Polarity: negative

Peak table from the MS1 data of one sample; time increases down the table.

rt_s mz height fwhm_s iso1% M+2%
1113 560.695 3.0e0 5 - -
1114 568.714 4.1e0 4 - -
1114 148.890 4.1e0 8 - -
1114 173.871 4.1e1 8 - -
1114 103.925 1.6e1 5 - -
1114 654.624 8.1e0 3 - -
1115 160.892 1.1e1 2 - -
1115 130.895 6.1e0 4 - -
1115 104.924 5.1e0 7 - -
1115 330.796 3.0e0 7 - -
1115 232.821 3.0e0 2 - -
1115 391.773 8.1e0 5 - -
1115 362.778 7.5e0 4 - -
1115 369.746 4.1e0 4 - -
1115 569.719 3.0e0 5 - -
1116 152.899 2.1e1 4 - -
1116 174.876 1.6e1 6 - -
1116 150.915 1.0e1 5 - -
1116 375.777 4.1e0 5 - -
1116 307.858 2.5e1 8 - -
1117 105.936 8.1e0 4 - -
1117 485.757 5.1e0 3 - -
1117 147.944 4.1e0 4 - -
1117 559.660 3.0e0 4 - -
1117 190.929 3.9e1 6 - -
1117 101.944 9.1e0 6 - -
1117 171.878 7.5e0 4 - -
1118 173.876 3.1e1 5 - -
1118 116.929 1.8e1 11 - -
1118 140.900 5.1e0 4 - -
1118 152.896 2.2e1 4 - -
1118 118.997 7.1e0 4 - -
1119 262.859 2.2e1 12 - -
1119 103.921 1.8e1 9 - -
1119 342.803 9.1e0 4 - -
1119 144.957 7.5e0 3 - -
1119 572.699 5.1e0 5 - -
1119 669.607 3.0e0 4 - -
1119 136.912 7.4e0 2 - -
1119 294.840 6.1e0 2 - -
1119 284.812 2.0e0 4 - -
1120 116.925 1.5e1 5 - -
1120 469.781 1.1e1 3 - -
1120 336.788 7.1e0 5 - -
1120 206.918 6.1e0 2 - -
1120 263.863 2.7e1 3 - -
1120 217.859 2.5e1 12 - -
1120 174.884 1.6e1 3 - -
1120 134.990 1.2e1 5 - -
1120 178.859 3.0e0 6 - -
1121 218.874 1.4e1 7 - -
1121 162.889 1.2e1 5 - -
1121 118.946 3.0e0 5 - -
1121 206.974 2.0e1 6 - -
1121 182.953 3.0e0 4 - -
1121 478.721 2.0e0 5 - -
1122 150.918 6.1e0 3 - -
1122 217.863 2.6e1 5 - -
1122 151.918 7.1e0 6 - -
1123 115.919 5.1e0 11 - -
1123 180.835 2.0e0 6 - -
1123 115.954 2.0e0 6 - -
1124 162.980 1.3e1 4 - -
1124 263.861 2.9e1 7 14 -
1124 100.931 6.4e0 5 - -
1124 100.950 4.7e0 5 - -
1124 630.635 3.0e0 3 - -
1125 570.716 9.1e0 3 - -
1125 118.997 7.0e0 4 - -
1125 104.930 6.1e0 3 - -
1125 206.977 2.3e1 12 - -
1125 161.897 1.0e1 3 - -
1125 188.936 5.6e0 4 - -
1125 797.535 3.0e0 5 - -
1126 146.941 3.3e1 10 - -
1126 307.857 2.1e1 6 - -
1126 178.981 1.4e1 13 - -
1126 671.646 2.0e0 3 - -
1126 294.836 2.0e0 5 - -
1126 164.896 1.1e1 7 - -
1126 210.959 8.1e0 6 - -
1126 144.956 4.1e0 5 - -
1126 408.812 3.0e0 5 - -
1127 112.986 3.0e0 3 - -
1127 101.941 9.1e0 5 - -
1127 142.892 5.1e0 4 - -
1127 182.898 5.1e0 5 - -
1127 646.674 3.0e0 4 - -
1127 486.664 2.0e0 4 - -
1128 229.019 7.1e0 4 - -
1128 128.925 3.0e0 7 - -
1128 152.894 1.2e1 4 - -
1129 118.993 1.2e1 7 - -
1129 100.931 8.1e0 4 - -
1129 165.903 4.1e0 4 - -
1129 104.935 3.0e0 3 - -
1129 183.017 1.5e1 7 - -
1129 144.899 6.1e0 6 - -
1129 134.867 5.1e0 5 - -
1129 130.885 4.1e0 4 - -
